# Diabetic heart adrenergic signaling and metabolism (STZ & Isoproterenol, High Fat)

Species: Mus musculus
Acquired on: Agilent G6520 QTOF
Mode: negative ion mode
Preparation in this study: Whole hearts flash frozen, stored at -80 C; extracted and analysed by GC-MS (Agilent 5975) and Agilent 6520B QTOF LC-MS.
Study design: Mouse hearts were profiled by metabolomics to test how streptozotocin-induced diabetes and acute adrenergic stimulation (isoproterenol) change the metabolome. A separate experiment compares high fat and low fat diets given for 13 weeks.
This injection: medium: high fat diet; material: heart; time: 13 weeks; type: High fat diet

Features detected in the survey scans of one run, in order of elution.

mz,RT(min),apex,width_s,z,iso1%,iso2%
347.887,9.91,1.1e3,26,-,-,-
344.844,9.91,9.1e2,20,-,-,-
288.884,9.91,9.0e2,26,-,-,-
387.879,9.91,8.7e2,25,-,-,-
231.978,9.93,1.8e3,20,-,-,-
186.034,9.93,1.2e3,16,-,-,-
395.895,9.93,1.1e3,21,-,-,-
380.978,9.93,8.2e2,17,-,-,-
544.259,9.94,2.3e3,19,1,37,-
304.852,9.94,1.8e3,32,-,-,-
181.003,9.94,1.6e3,46,-,-,-
271.971,9.94,1.3e3,10,-,-,-
278.038,9.94,1.0e3,17,-,-,-
161.991,9.96,2.6e3,23,-,-,-
282.004,9.96,1.2e3,20,-,-,-
281.082,9.96,1.1e3,8,-,-,-
74.024,9.98,1.8e3,23,-,-,-
258.988,9.98,1.6e3,17,-,-,-
193.018,9.98,1.6e3,10,-,-,-
270.939,9.98,1.2e3,32,-,-,-
285.086,9.98,9.4e2,9,-,-,-
522.277,9.98,8.5e2,14,-,-,-
224.997,9.99,1.1e3,9,-,-,-
269.967,9.99,1.1e3,5,-,-,-
764.505,9.99,9.0e2,48,-,-,-
298.979,9.99,8.8e2,11,-,-,-
793.539,9.99,8.6e2,8,-,-,-
113.034,10.01,4.8e3,25,-,-,-
240.878,10.01,1.6e3,34,-,-,-
210.983,10.01,1.6e3,17,-,-,-
306.848,10.01,1.5e3,37,-,-,-
177.041,10.01,1.4e3,20,-,-,-
285.091,10.01,1.2e3,29,-,-,-
316.945,10.01,9.7e2,19,-,-,-
114.018,10.03,3.7e3,23,-,-,-
301.054,10.03,1.6e3,22,-,-,-
258.061,10.03,1.1e3,11,-,-,-
327.103,10.03,8.4e2,23,-,-,-
1025.490,10.03,8.4e2,41,-,-,-
238.881,10.04,2.1e3,38,-,-,-
635.198,10.04,1.5e3,85,-,-,-
216.033,10.04,1.4e3,15,-,-,-
308.092,10.04,8.9e2,16,-,-,-
233.999,10.06,1.9e3,24,-,-,-
190.999,10.06,1.5e3,19,-,-,-
864.559,10.06,1.0e3,65,-,-,-
362.810,10.06,8.4e2,34,-,-,-
189.001,10.08,4.8e3,21,-,-,-
291.953,10.08,8.9e2,11,-,-,-
200.886,10.09,1.8e3,39,-,-,-
260.841,10.09,9.1e2,24,-,-,-
330.966,10.09,8.2e2,9,-,-,-
246.972,10.11,1.3e3,13,-,-,-
303.230,10.11,1.0e3,9,-,-,-
132.046,10.11,1.0e3,28,-,-,-
284.262,10.11,9.0e2,52,-,-,-
258.843,10.13,2.6e3,27,-,-,-
137.033,10.13,1.8e3,36,-,-,-
198.889,10.14,2.7e3,41,-,-,-
214.026,10.14,2.3e3,10,-,-,-
256.846,10.16,2.7e3,22,-,-,-
316.802,10.16,1.3e3,13,-,-,-
110.070,10.18,2.5e3,32,-,-,-
889.541,10.18,9.2e2,8,-,-,-
248.834,10.19,1.1e3,18,-,-,-
314.806,10.19,8.5e2,20,-,-,-
108.055,10.19,8.3e2,26,-,-,-
252.827,10.21,9.9e2,26,-,-,-
250.831,10.23,1.6e3,21,-,-,-
248.967,10.23,1.2e3,47,-,-,-
636.201,10.24,9.8e2,59,-,-,-
326.102,10.24,8.4e2,6,-,-,-
136.888,10.26,1.3e3,10,-,-,-
357.833,10.26,1.1e3,27,-,-,-
628.533,10.26,1.1e3,85,-,-,-
776.540,10.28,2.4e3,34,1,33,-
927.516,10.28,9.8e2,13,-,-,-
355.835,10.28,8.8e2,21,-,-,-
235.035,10.29,3.9e3,16,-,-,-
519.108,10.29,1.2e3,10,-,-,-
793.545,10.29,1.1e3,135,-,-,-
152.881,10.33,3.6e3,26,-,-,-
152.934,10.33,9.6e2,46,-,-,-
637.197,10.33,8.8e2,80,1,46,-
132.917,10.34,1.2e3,30,-,-,-
519.102,10.34,1.1e3,52,1,53,-
360.118,10.36,1.8e3,11,-,-,-
1003.450,10.36,1.8e3,27,1,46,-
182.005,10.36,1.8e3,12,-,-,-
801.550,10.36,1.4e3,30,-,-,-
749.521,10.36,1.3e3,26,-,-,-
215.028,10.36,1.1e3,15,-,-,-
1059.410,10.36,9.1e2,26,-,-,-
96.921,10.36,9.0e2,35,-,-,-
421.219,10.37,2.5e3,30,-,-,-
135.028,10.37,2.3e3,11,-,-,-
443.124,10.37,2.3e3,27,-,-,-
274.050,10.37,1.4e3,17,-,-,-
231.126,10.37,1.4e3,18,-,-,-
208.841,10.37,1.2e3,17,-,-,-
443.245,10.37,8.2e2,10,-,-,-
279.133,10.37,8.1e2,16,-,-,-
818.550,10.39,1.8e3,92,1,62,-
325.026,10.39,1.4e3,21,-,-,-
502.624,10.39,1.3e3,19,-,-,-
701.465,10.39,1.2e3,20,1,56,-
1061.408,10.39,1.1e3,24,-,-,-
926.506,10.41,2.2e3,23,-,-,-
272.792,10.41,1.7e3,15,-,-,-
163.021,10.41,1.0e3,10,-,-,-
984.465,10.41,9.6e2,17,1,83,-
777.546,10.41,8.2e2,19,-,-,-
198.957,10.41,8.1e2,13,-,-,-
134.894,10.42,3.9e3,32,-,-,-
928.506,10.42,2.0e3,24,1,56,34
136.890,10.42,1.6e3,34,-,-,-
946.496,10.42,1.5e3,34,1,37,-
367.237,10.42,1.5e3,22,-,-,-
251.098,10.42,1.2e3,20,-,-,-
266.993,10.42,1.0e3,9,-,-,-
802.553,10.42,1.0e3,25,-,-,-
284.082,10.42,8.8e2,7,-,-,-
558.583,10.42,8.1e2,13,-,-,-
266.799,10.44,4.8e3,18,-,-,-
94.923,10.44,4.6e3,28,-,-,-
208.930,10.44,1.8e3,16,-,-,-
444.667,10.44,1.5e3,16,-,-,-
249.034,10.44,1.4e3,16,-,-,-
442.670,10.44,1.3e3,18,-,-,-
500.627,10.44,1.2e3,16,-,-,-
324.759,10.44,1.0e3,16,-,-,-
265.129,10.44,9.7e2,11,-,-,-
562.578,10.44,9.6e2,14,-,-,-
558.588,10.44,9.6e2,15,-,-,-
247.037,10.46,3.0e3,23,-,-,-
1001.451,10.46,2.1e3,27,1,54,-
699.465,10.46,2.0e3,21,1,60,-
442.128,10.46,1.7e3,24,-,-,-
328.752,10.46,1.6e3,16,-,-,-
210.838,10.46,1.4e3,18,-,-,-
820.463,10.46,1.3e3,9,-,-,-
750.528,10.46,1.2e3,93,-,-,-
991.938,10.46,9.5e2,48,-,-,-
212.836,10.46,8.7e2,20,-,-,-
194.903,10.46,8.6e2,9,-,-,-
944.496,10.47,3.6e3,33,1,87,-
172.955,10.47,2.1e3,77,-,-,-
504.622,10.47,1.3e3,13,-,-,-
560.580,10.47,1.2e3,15,-,-,-
313.903,10.47,1.0e3,6,-,-,-
198.953,10.47,9.8e2,7,-,-,-
384.712,10.47,9.7e2,16,-,-,-
258.916,10.49,3.7e3,12,1,19,-
150.884,10.49,3.6e3,25,-,-,-
701.180,10.49,2.8e3,11,1,24,39
326.754,10.49,1.8e3,16,-,-,-
312.902,10.49,1.8e3,10,-,-,-
274.047,10.49,1.5e3,7,-,-,-
324.755,10.49,1.5e3,8,-,-,-
844.546,10.49,1.5e3,39,1,57,-
345.085,10.49,1.4e3,23,-,-,-
154.877,10.49,1.4e3,24,-,-,-
927.510,10.49,1.4e3,21,-,-,-
203.013,10.49,1.3e3,10,-,-,-
160.059,10.49,1.1e3,6,-,-,-
257.920,10.49,1.0e3,11,-,-,-
446.665,10.49,9.9e2,18,-,-,-
314.902,10.49,8.9e2,11,-,-,-
738.489,10.49,8.7e2,26,-,-,-
846.512,10.49,8.7e2,28,-,-,-
702.180,10.49,8.2e2,11,-,-,-
469.094,10.51,3.0e3,17,1,20,-
871.551,10.51,2.8e3,30,1,34,-
127.041,10.51,2.5e3,10,-,-,-
792.540,10.51,2.0e3,247,-,-,-
232.920,10.51,1.9e3,15,-,-,-
959.958,10.51,1.8e3,41,-,-,-
217.116,10.51,1.7e3,11,-,-,-
394.097,10.51,1.4e3,14,-,-,-
986.463,10.51,1.1e3,15,1,63,63
122.070,10.51,9.2e2,20,-,-,-
261.045,10.51,8.9e2,5,-,-,-
195.040,10.52,2.5e3,12,-,-,-
254.030,10.52,1.9e3,6,-,-,-
386.708,10.52,9.3e2,13,-,-,-
160.839,10.52,8.4e2,19,-,-,-
982.552,10.54,2.4e3,6,-,-,-
202.050,10.54,9.8e2,5,-,-,-
864.552,10.54,8.9e2,16,-,-,-
269.974,10.56,1.9e3,8,-,-,-
288.982,10.56,1.3e3,23,-,-,-
248.833,10.56,1.0e3,9,-,-,-
243.064,10.57,1.3e3,6,-,-,-
260.841,10.57,1.2e3,14,-,-,-
316.802,10.57,9.1e2,8,-,-,-
327.228,10.57,9.0e2,14,-,-,-
256.846,10.59,3.0e3,27,-,-,-
198.889,10.59,2.6e3,45,-,-,-
258.844,10.59,2.4e3,28,-,-,-
200.885,10.59,2.2e3,34,-,-,-
